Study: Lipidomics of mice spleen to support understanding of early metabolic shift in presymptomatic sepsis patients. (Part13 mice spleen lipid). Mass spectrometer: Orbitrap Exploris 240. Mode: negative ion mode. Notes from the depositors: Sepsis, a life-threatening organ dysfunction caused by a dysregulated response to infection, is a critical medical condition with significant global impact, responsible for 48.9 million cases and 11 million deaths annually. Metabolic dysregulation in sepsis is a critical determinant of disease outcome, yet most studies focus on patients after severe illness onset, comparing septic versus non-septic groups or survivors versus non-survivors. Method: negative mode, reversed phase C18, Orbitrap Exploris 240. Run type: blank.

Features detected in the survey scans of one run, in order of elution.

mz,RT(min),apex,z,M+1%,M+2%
475.857,17.66,2.7e4,-,-,-
666.060,17.66,2.3e4,-,-,-
334.898,17.66,2.2e4,-,-,-
418.916,17.67,2.7e4,-,-,-
245.893,17.67,2.3e4,-,-,-
523.850,17.67,2.1e4,-,-,-
772.801,17.68,2.7e4,-,-,-
716.842,17.69,2.6e4,-,-,-
337.205,17.69,2.4e4,-,-,-
1059.831,17.69,2.4e4,-,-,-
521.913,17.69,2.3e4,-,-,-
497.846,17.70,2.9e4,-,-,-
565.834,17.70,2.6e4,-,-,-
426.848,17.70,2.1e4,-,-,-
264.934,17.72,3.0e4,-,-,-
456.879,17.72,2.7e4,-,-,-
495.109,17.72,2.3e4,-,-,-
627.806,17.72,2.2e4,-,-,-
563.835,17.72,2.1e4,-,-,-
438.874,17.73,3.1e4,-,-,-
515.132,17.73,2.7e4,-,-,-
452.884,17.73,2.1e4,-,-,-
363.942,17.74,3.2e4,-,-,-
642.836,17.74,2.4e4,-,-,-
303.913,17.75,3.1e4,-,-,-
394.175,17.75,2.6e4,-,-,-
597.134,17.75,2.4e4,-,-,-
228.963,17.75,2.2e4,-,-,-
779.825,17.76,2.4e4,-,-,-
320.875,17.76,2.2e4,-,-,-
349.944,17.77,3.1e4,-,-,-
665.844,17.77,2.3e4,-,-,-
317.965,17.78,2.5e4,-,-,-
274.960,17.78,2.1e4,-,-,-
327.180,17.79,2.7e4,-,-,-
528.852,17.79,2.2e4,-,-,-
488.828,17.79,2.1e4,-,-,-
657.828,17.80,3.2e4,-,-,-
633.821,17.80,2.8e4,-,-,-
624.862,17.80,2.8e4,-,-,-
420.841,17.80,2.5e4,-,-,-
702.811,17.80,2.5e4,-,-,-
288.859,17.81,4.1e4,-,-,-
516.826,17.81,2.1e4,-,-,-
522.195,17.83,3.0e4,-,-,-
337.205,17.83,2.1e4,-,-,-
513.169,17.84,2.2e4,-,-,-
453.925,17.84,2.2e4,-,-,-
699.808,17.84,2.1e4,-,-,-
644.851,17.85,3.0e4,-,-,-
208.936,17.85,2.7e4,-,-,-
227.967,17.85,2.5e4,-,-,-
711.837,17.86,3.5e4,-,-,-
353.200,17.86,2.8e4,-,-,-
543.846,17.86,2.7e4,-,-,-
455.863,17.86,2.6e4,-,-,-
492.821,17.86,2.4e4,-,-,-
604.196,17.86,2.3e4,-,-,-
679.819,17.87,3.0e4,-,-,-
525.144,17.87,2.3e4,-,-,-
705.821,17.88,2.8e4,-,-,-
301.863,17.88,2.2e4,-,-,-
492.362,17.89,5.5e4,-,-,-
252.927,17.89,2.1e4,-,-,-
223.886,17.89,2.1e4,-,-,-
656.813,17.90,3.0e4,-,-,-
844.802,17.90,2.9e4,-,-,-
562.824,17.90,2.9e4,-,-,-
659.825,17.90,2.9e4,-,-,-
626.253,17.90,2.6e4,-,-,-
725.815,17.90,2.4e4,-,-,-
677.544,17.90,2.4e4,-,-,-
529.869,17.90,2.2e4,-,-,-
383.189,17.90,2.2e4,-,-,-
584.814,17.91,3.2e4,-,-,-
630.810,17.91,2.9e4,-,-,-
642.837,17.91,2.7e4,-,-,-
802.817,17.91,2.2e4,-,-,-
234.912,17.92,2.9e4,-,-,-
203.060,17.92,2.2e4,-,-,-
248.969,17.92,2.1e4,-,-,-
501.859,17.92,2.1e4,-,-,-
724.801,17.94,3.0e4,-,-,-
402.885,17.95,3.3e4,-,-,-
232.932,17.96,2.7e4,-,-,-
515.132,17.96,2.6e4,-,-,-
716.841,17.97,2.7e4,-,-,-
424.178,17.97,2.2e4,-,-,-
321.904,17.97,2.2e4,-,-,-
631.822,17.98,2.1e4,-,-,-
698.798,17.99,2.9e4,-,-,-
734.828,17.99,2.6e4,-,-,-
634.890,17.99,2.5e4,-,-,-
528.852,17.99,2.2e4,-,-,-
363.942,18.00,2.7e4,-,-,-
424.911,18.00,2.5e4,-,-,-
1101.878,18.01,3.3e4,-,-,-
556.874,18.01,2.5e4,-,-,-
266.968,18.02,2.4e4,-,-,-
250.976,18.02,2.2e4,-,-,-
